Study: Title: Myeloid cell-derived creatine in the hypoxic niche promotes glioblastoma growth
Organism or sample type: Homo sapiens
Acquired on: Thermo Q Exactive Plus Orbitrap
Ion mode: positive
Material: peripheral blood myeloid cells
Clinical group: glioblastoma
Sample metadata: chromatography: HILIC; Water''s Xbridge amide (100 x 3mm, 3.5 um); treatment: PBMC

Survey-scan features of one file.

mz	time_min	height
165.1022	9.36	1.7e4
298.1859	9.36	1.6e4
258.2177	9.36	1.5e4
214.1803	9.36	1.2e4
110.0269	9.39	2.4e5
308.0908	9.39	2.6e4
164.0916	9.39	1.8e4
212.8438	9.39	1.3e4
432.2799	9.42	5.2e4
100.0393	9.42	2.5e4
115.0632	9.42	2.4e4
106.0393	9.42	2.1e4
189.1231	9.42	2.0e4
265.2122	9.42	1.4e4
234.8913	9.42	1.2e4
144.9274	9.46	1.6e5
388.2538	9.46	5.6e4
274.2377	9.46	1.6e4
87.0553	9.46	1.5e4
283.1747	9.46	1.3e4
83.0523	9.46	1.2e4
112.8957	9.49	3.9e5
169.9647	9.49	8.4e4
243.8974	9.49	7.2e4
203.1390	9.49	5.6e4
317.8295	9.49	4.9e4
153.9908	9.49	3.5e4
245.8948	9.49	2.9e4
156.1382	9.49	2.1e4
324.1583	9.49	1.6e4
61.3074	9.49	1.4e4
109.0715	9.49	1.1e4
138.9378	9.52	2.0e5
185.9387	9.52	1.0e5
92.0164	9.52	9.9e4
151.0535	9.52	9.3e4
259.8714	9.52	5.7e4
126.1026	9.52	4.5e4
261.8688	9.52	3.8e4
319.8268	9.52	3.3e4
60.0810	9.52	1.5e4
260.7606	9.56	3.1e4
225.9309	9.56	2.6e4
200.8938	9.56	2.5e4
156.1019	9.56	1.7e4
234.8339	9.59	5.5e4
83.0633	9.59	5.4e4
152.8882	9.59	5.0e4
163.9719	9.59	3.4e4
226.8205	9.59	1.8e4
203.2230	9.62	2.5e5
246.2306	9.62	1.0e5
334.0821	9.62	7.8e4
360.8133	9.62	7.0e4
247.2403	9.62	6.5e4
242.7947	9.62	4.7e4
172.1525	9.62	4.2e4
165.9666	9.65	2.1e5
266.1518	9.65	1.5e5
317.0557	9.65	1.5e5
252.8053	9.65	1.0e5
355.0114	9.65	8.1e4
476.7437	9.65	6.4e4
260.8575	9.65	5.8e4
244.7923	9.65	4.7e4
207.9884	9.68	4.3e5
414.2149	9.68	2.4e5
283.1892	9.68	2.1e5
152.0220	9.68	1.2e5
281.0896	9.68	8.0e4
453.2091	9.68	6.1e4
325.0729	9.72	4.2e5
136.9312	9.72	2.1e5
412.7642	9.72	1.4e5
176.8832	9.72	1.4e5
136.9503	9.72	1.1e5
634.7390	9.72	9.5e4
408.8059	9.72	9.2e4
726.7772	9.72	8.9e4
409.1829	9.72	8.5e4
300.1568	9.72	8.5e4
115.0695	9.72	8.0e4
189.0521	9.72	5.8e4
80.0087	9.72	5.6e4
392.9670	9.72	5.2e4
80.0149	9.72	5.1e4
274.9096	9.75	4.4e5
338.8316	9.75	4.0e5
628.8008	9.75	3.9e5
180.8713	9.75	3.7e5
168.8621	9.75	3.0e5
114.0913	9.75	3.0e5
234.9295	9.75	2.9e5
294.9292	9.75	2.6e5
532.8257	9.75	2.5e5
276.8503	9.75	2.3e5
318.8781	9.75	2.3e5
376.7875	9.75	2.2e5
318.8991	9.75	2.1e5
534.8052	9.75	2.0e5
192.9065	9.75	1.9e5
80.9867	9.75	1.8e5
438.7879	9.75	1.8e5
472.8038	9.75	1.6e5
392.9058	9.75	1.6e5
628.8231	9.75	1.5e5
310.8288	9.75	1.5e5
136.9216	9.75	1.4e5
472.7849	9.75	1.4e5
632.7601	9.75	1.4e5
177.9666	9.75	1.3e5
98.0002	9.75	1.3e5
406.8265	9.75	1.3e5
116.8908	9.75	1.3e5
169.9607	9.75	1.2e5
136.9825	9.75	1.2e5
321.1306	9.75	1.2e5
136.9967	9.75	1.2e5
268.8369	9.75	1.1e5
245.1149	9.75	1.1e5
375.0979	9.75	1.0e5
320.8777	9.75	9.9e4
514.8528	9.75	8.0e4
350.7818	9.75	8.0e4
416.8761	9.75	7.9e4
474.7647	9.75	7.5e4
124.9227	9.75	7.2e4
352.7613	9.75	6.8e4
510.7415	9.75	6.1e4
123.0142	9.75	6.0e4
191.9822	9.75	6.0e4
474.7823	9.75	5.9e4
350.8951	9.75	5.2e4
140.9174	9.78	3.7e5
220.9015	9.78	3.5e5
237.9787	9.78	3.5e5
166.9505	9.78	3.0e5
310.8470	9.78	2.8e5
470.8059	9.78	2.7e5
512.8739	9.78	2.5e5
195.9772	9.78	2.5e5
356.8550	9.78	2.3e5
434.8479	9.78	2.2e5
630.7803	9.78	2.2e5
434.8666	9.78	2.2e5
534.7853	9.78	2.1e5
416.8950	9.78	2.1e5
330.8185	9.78	2.1e5
212.8700	9.78	2.0e5
436.8086	9.78	2.0e5
266.8390	9.78	1.9e5
348.7845	9.78	1.8e5
376.8062	9.78	1.7e5
504.8038	9.78	1.7e5
300.0430	9.78	1.7e5
630.8022	9.78	1.6e5
338.8504	9.78	1.5e5
724.7991	9.78	1.5e5
77.9264	9.78	1.4e5
388.8602	9.78	1.3e5
212.8518	9.78	1.3e5
436.8271	9.78	1.2e5
666.7585	9.78	1.2e5
140.9424	9.78	1.2e5
293.9543	9.78	1.0e5
139.9146	9.78	1.0e5
396.0219	9.78	9.7e4
536.7645	9.78	9.5e4
358.8533	9.78	9.3e4
378.7856	9.78	9.2e4
84.0574	9.78	9.2e4
314.8444	9.78	9.0e4
536.7840	9.78	8.8e4
236.8962	9.78	8.7e4
79.9703	9.78	8.3e4
239.1486	9.78	8.1e4
302.9044	9.78	7.4e4
314.8052	9.78	7.1e4
208.0135	9.78	7.0e4
222.9000	9.78	6.9e4
312.8264	9.78	6.3e4
84.0443	9.78	6.2e4
506.7824	9.78	6.1e4
486.8368	9.78	6.0e4
214.8497	9.78	5.6e4
410.7844	9.78	5.3e4
516.8326	9.78	5.0e4
434.8295	9.81	3.3e5
79.9867	9.81	2.7e5
232.8416	9.81	2.6e5
238.8755	9.81	2.5e5
136.9328	9.81	2.3e5
176.8690	9.81	1.4e5
170.8595	9.81	1.3e5
277.1048	9.81	9.9e4
276.9077	9.81	9.6e4
81.0459	9.81	8.4e4
232.0733	9.81	8.3e4
240.8737	9.81	7.8e4
454.8318	9.81	7.4e4
